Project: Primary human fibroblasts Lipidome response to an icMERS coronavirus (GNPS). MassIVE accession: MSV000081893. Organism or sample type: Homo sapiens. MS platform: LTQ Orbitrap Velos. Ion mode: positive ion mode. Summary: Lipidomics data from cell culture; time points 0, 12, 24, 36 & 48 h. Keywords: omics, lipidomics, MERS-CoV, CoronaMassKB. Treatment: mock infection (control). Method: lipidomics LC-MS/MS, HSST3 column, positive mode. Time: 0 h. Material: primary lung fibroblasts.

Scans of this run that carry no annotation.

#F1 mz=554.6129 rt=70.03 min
-----
(296.331, 20),
(297.334, 28),
(298.337, 5),
(300.325, 3),
(301.329, 3),
(535.599, 14),
(536.603, 5),
(554.613, 100)
-----

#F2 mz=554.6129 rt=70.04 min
-----
(535.886, 100),
(536.789, 6)
-----

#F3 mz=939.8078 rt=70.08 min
-----
(591.621, 8),
(631.755, 11),
(640.785, 7),
(655.712, 9),
(880.000, 15),
(880.997, 9),
(882.069, 12),
(921.088, 27),
(922.093, 100),
(923.010, 48)
-----

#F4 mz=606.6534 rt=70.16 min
-----
(533.750, 15),
(534.761, 11),
(587.930, 8),
(588.839, 100),
(589.767, 8)
-----

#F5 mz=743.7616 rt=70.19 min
-----
(337.348, 6),
(365.380, 7),
(393.436, 6),
(519.610, 6),
(561.733, 6),
(685.936, 7),
(687.965, 6),
(707.930, 11),
(725.873, 100),
(726.735, 7)
-----

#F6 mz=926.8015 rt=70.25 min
-----
(467.485, 7),
(577.654, 9),
(578.636, 14),
(579.650, 25),
(626.658, 14),
(627.637, 14),
(652.665, 9),
(653.679, 11),
(909.037, 25),
(909.934, 100)
-----

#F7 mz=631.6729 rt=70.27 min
-----
(365.412, 10),
(379.413, 9),
(421.484, 11),
(463.555, 11),
(477.672, 11),
(491.573, 10),
(505.668, 11),
(547.645, 11),
(613.702, 100),
(614.688, 9)
-----

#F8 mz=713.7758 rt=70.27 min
-----
(109.101, 4),
(123.116, 5),
(132.138, 17),
(133.141, 5),
(580.638, 4),
(581.639, 35),
(582.643, 100),
(695.737, 3)
-----

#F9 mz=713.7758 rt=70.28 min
-----
(580.868, 15),
(581.791, 80),
(582.740, 100),
(695.833, 5)
-----

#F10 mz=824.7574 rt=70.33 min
-----
(524.601, 48),
(525.586, 46),
(549.602, 22),
(550.631, 78),
(551.607, 100),
(552.601, 41),
(553.601, 45),
(578.638, 40),
(579.610, 57),
(807.879, 22)
-----

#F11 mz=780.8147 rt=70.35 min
-----
(392.388, 45),
(639.672, 36),
(697.849, 19),
(715.963, 21),
(721.553, 45),
(727.869, 21),
(745.819, 44),
(762.090, 31),
(762.852, 100),
(763.801, 44)
-----

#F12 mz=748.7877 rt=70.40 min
-----
(123.117, 3),
(184.073, 100)
-----

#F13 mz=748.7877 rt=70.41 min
-----
(184.048, 8),
(364.354, 6),
(424.442, 3),
(674.816, 7),
(695.833, 10),
(712.871, 6),
(713.886, 100),
(714.839, 4),
(730.914, 30),
(731.889, 30)
-----

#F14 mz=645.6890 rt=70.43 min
-----
(421.437, 14),
(435.495, 12),
(449.516, 12),
(463.549, 13),
(519.569, 13),
(547.652, 16),
(561.628, 14),
(575.696, 13),
(589.719, 16),
(627.738, 100)
-----

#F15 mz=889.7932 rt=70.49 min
-----
(95.085, 100),
(97.101, 77),
(109.101, 77),
(111.117, 48),
(123.117, 41),
(135.116, 53),
(184.072, 81),
(313.253, 94),
(342.116, 37),
(848.848, 39)
-----

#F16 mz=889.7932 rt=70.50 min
-----
(577.659, 14),
(589.647, 14),
(603.704, 11),
(607.657, 13),
(830.017, 23),
(830.947, 15),
(855.004, 19),
(871.052, 22),
(872.040, 78),
(873.011, 100)
-----

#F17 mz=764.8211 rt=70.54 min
-----
(378.319, 5),
(623.692, 15),
(689.912, 5),
(706.896, 5),
(711.965, 8),
(729.016, 5),
(729.928, 32),
(746.918, 100),
(747.871, 67),
(748.692, 6)
-----

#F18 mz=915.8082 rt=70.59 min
-----
(566.728, 11),
(567.714, 14),
(587.602, 10),
(614.701, 13),
(642.702, 16),
(856.026, 11),
(859.767, 26),
(897.154, 39),
(898.085, 90),
(898.956, 100)
-----

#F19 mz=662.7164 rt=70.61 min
-----
(284.288, 55),
(340.387, 100),
(341.245, 3),
(356.389, 24),
(627.878, 4),
(644.766, 24),
(645.781, 38)
-----

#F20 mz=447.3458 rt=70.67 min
-----
(85.052, 10),
(99.049, 11),
(141.066, 57),
(148.942, 4),
(289.083, 100),
(307.167, 26),
(429.380, 4),
(431.182, 6)
-----

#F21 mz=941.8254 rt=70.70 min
-----
(593.753, 13),
(594.799, 12),
(639.630, 9),
(640.604, 18),
(641.775, 12),
(642.763, 13),
(882.046, 19),
(923.114, 43),
(924.040, 100),
(924.956, 92)
-----

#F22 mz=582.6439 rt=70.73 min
-----
(563.921, 100),
(564.916, 6)
-----

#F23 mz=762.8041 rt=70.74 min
-----
(184.073, 100),
(185.076, 10),
(186.077, 4)
-----

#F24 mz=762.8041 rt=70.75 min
-----
(184.019, 69),
(185.057, 10),
(577.624, 27),
(649.846, 9),
(716.962, 9),
(727.883, 54),
(730.850, 11),
(744.001, 18),
(744.906, 100),
(745.839, 91)
-----

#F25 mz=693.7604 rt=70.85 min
-----
(300.345, 3),
(675.146, 5),
(675.995, 26),
(676.844, 100)
-----

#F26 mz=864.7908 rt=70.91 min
-----
(549.570, 55),
(564.626, 68),
(565.616, 100),
(577.609, 38),
(578.615, 52),
(579.605, 55),
(590.636, 38),
(591.622, 70),
(593.623, 53),
(847.895, 48)
-----

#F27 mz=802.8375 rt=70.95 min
-----
(184.048, 9),
(535.771, 5),
(549.706, 5),
(743.749, 12),
(745.855, 7),
(768.011, 10),
(768.920, 10),
(771.940, 9),
(785.928, 100),
(786.826, 20)
-----

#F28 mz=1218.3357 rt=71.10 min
-----
(608.668, 49),
(609.672, 100),
(610.675, 49)
-----

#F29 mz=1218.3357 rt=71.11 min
-----
(608.928, 54),
(609.851, 100),
(610.761, 50)
-----

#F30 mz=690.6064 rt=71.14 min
-----
(284.300, 11),
(369.402, 37),
(370.409, 93),
(371.389, 65),
(632.845, 15),
(654.758, 12),
(658.836, 10),
(671.845, 21),
(672.791, 100),
(673.752, 88)
-----

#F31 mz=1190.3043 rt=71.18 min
-----
(296.330, 4),
(580.637, 50),
(581.640, 96),
(582.643, 45),
(608.667, 47),
(609.671, 100),
(610.674, 52)
-----

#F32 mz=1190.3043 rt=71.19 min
-----
(580.782, 47),
(581.750, 92),
(582.727, 43),
(608.795, 48),
(609.773, 100),
(610.739, 53)
-----

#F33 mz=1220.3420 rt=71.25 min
-----
(608.668, 16),
(609.671, 66),
(610.675, 100),
(611.678, 67),
(612.681, 16)
-----

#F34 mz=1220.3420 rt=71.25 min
-----
(608.846, 17),
(609.837, 68),
(610.792, 100),
(611.752, 69),
(612.752, 17)
-----

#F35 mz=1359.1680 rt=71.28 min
-----
(708.787, 100),
(724.705, 80),
(730.996, 40),
(736.821, 80),
(750.943, 65),
(753.834, 39),
(754.796, 44),
(782.897, 61),
(1299.393, 51),
(1341.707, 81)
-----

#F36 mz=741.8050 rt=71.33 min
-----
(132.138, 17),
(133.141, 5),
(608.669, 5),
(609.672, 36),
(610.675, 100)
-----

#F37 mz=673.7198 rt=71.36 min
-----
(477.585, 10),
(491.585, 8),
(519.759, 11),
(533.681, 8),
(547.708, 10),
(561.692, 9),
(589.874, 13),
(603.819, 10),
(655.812, 100),
(656.714, 8)
-----

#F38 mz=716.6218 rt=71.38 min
-----
(95.085, 72),
(97.101, 58),
(109.101, 73),
(111.117, 100),
(123.116, 77),
(125.132, 50),
(184.071, 46),
(246.871, 35),
(280.298, 32),
(716.632, 32)
-----

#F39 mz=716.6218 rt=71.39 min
-----
(369.416, 38),
(370.386, 100),
(371.379, 54),
(575.646, 5),
(697.947, 9),
(698.881, 15),
(699.731, 38)
-----

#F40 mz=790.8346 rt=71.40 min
-----
(109.101, 3),
(123.116, 4),
(184.073, 100),
(185.076, 16),
(186.077, 6),
(716.799, 3)
-----

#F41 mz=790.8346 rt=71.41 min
-----
(184.054, 4),
(605.683, 21),
(649.631, 3),
(716.937, 5),
(737.925, 10),
(755.056, 6),
(755.966, 100),
(772.064, 3),
(772.989, 18),
(773.951, 30)
-----

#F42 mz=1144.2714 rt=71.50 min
-----
(891.815, 37),
(892.786, 13),
(1042.233, 10),
(1084.135, 22),
(1088.085, 10),
(1098.038, 14),
(1108.316, 13),
(1114.140, 11),
(1126.272, 100),
(1127.031, 29)
-----

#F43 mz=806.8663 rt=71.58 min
-----
(109.101, 3),
(123.116, 4),
(125.000, 5),
(184.073, 100),
(185.076, 5),
(217.121, 5),
(437.144, 18),
(438.149, 12),
(640.672, 13),
(788.864, 10)
-----

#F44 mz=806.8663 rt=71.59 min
-----
(184.112, 21),
(437.266, 13),
(438.207, 16),
(640.858, 21),
(746.948, 11),
(753.987, 17),
(772.008, 44),
(788.453, 11),
(789.066, 100),
(789.984, 80)
-----

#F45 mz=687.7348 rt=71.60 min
-----
(393.470, 11),
(432.264, 12),
(533.775, 11),
(547.697, 14),
(561.701, 12),
(575.788, 12),
(617.848, 12),
(631.860, 12),
(660.906, 19),
(669.859, 100)
-----

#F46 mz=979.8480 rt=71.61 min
-----
(577.637, 12),
(605.703, 9),
(633.768, 6),
(634.726, 10),
(635.714, 6),
(653.695, 9),
(679.727, 10),
(681.744, 21),
(707.739, 11),
(963.941, 100)
-----

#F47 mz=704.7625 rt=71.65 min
-----
(184.068, 8),
(284.304, 34),
(340.393, 46),
(380.452, 17),
(579.604, 7),
(668.732, 7),
(669.821, 11),
(672.886, 5),
(686.762, 72),
(687.839, 100)
-----

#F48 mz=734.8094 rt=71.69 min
-----
(184.060, 4),
(715.915, 21),
(717.039, 31),
(717.904, 100)
-----

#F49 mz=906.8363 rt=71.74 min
-----
(577.692, 18),
(578.663, 34),
(579.638, 31),
(604.708, 43),
(605.694, 71),
(606.693, 96),
(607.659, 100),
(632.671, 22),
(633.678, 31),
(889.951, 41)
-----

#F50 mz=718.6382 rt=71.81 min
-----
(184.139, 4),
(369.436, 48),
(370.410, 100),
(371.396, 53),
(577.593, 30),
(682.865, 5),
(683.944, 4),
(699.874, 15),
(700.855, 28),
(701.785, 37)
-----

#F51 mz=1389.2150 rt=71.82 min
-----
(736.816, 35),
(738.508, 42),
(762.774, 95),
(764.925, 84),
(765.910, 44),
(766.894, 30),
(780.710, 29),
(782.847, 31),
(790.889, 29),
(1371.546, 100)
-----

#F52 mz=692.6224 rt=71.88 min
-----
(356.425, 8),
(369.400, 23),
(370.371, 50),
(371.454, 27),
(674.718, 24),
(675.791, 100)
-----

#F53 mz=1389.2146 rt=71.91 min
-----
(763.802, 31),
(764.833, 100),
(765.785, 24),
(767.901, 20),
(780.996, 20),
(782.861, 31),
(784.875, 20),
(1331.744, 27),
(1372.922, 30),
(1373.683, 71)
-----

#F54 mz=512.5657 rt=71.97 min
-----
(356.388, 18),
(357.391, 91),
(358.394, 100)
-----

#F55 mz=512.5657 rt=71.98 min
-----
(358.420, 100)
-----

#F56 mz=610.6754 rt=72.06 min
-----
(591.965, 100),
(592.925, 7)
-----

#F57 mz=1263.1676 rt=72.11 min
-----
(638.877, 39),
(639.669, 41),
(652.712, 30),
(653.644, 51),
(680.791, 28),
(681.751, 24),
(1009.991, 23),
(1204.524, 44),
(1246.489, 100),
(1247.426, 25)
-----

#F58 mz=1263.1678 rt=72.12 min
-----
(610.954, 11),
(636.706, 46),
(638.787, 100),
(652.688, 84),
(653.704, 25),
(680.768, 50),
(1203.341, 27),
(1205.664, 10),
(1217.439, 12),
(1245.527, 78)
-----

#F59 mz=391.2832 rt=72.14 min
-----
(113.095, 28),
(149.076, 83),
(167.043, 15),
(261.208, 18),
(279.154, 100),
(373.398, 7)
-----

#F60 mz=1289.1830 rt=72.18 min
-----
(652.611, 31),
(653.719, 28),
(666.754, 18),
(680.812, 34),
(681.878, 55),
(687.736, 15),
(726.449, 15),
(907.637, 17),
(1230.506, 35),
(1272.510, 100)
-----
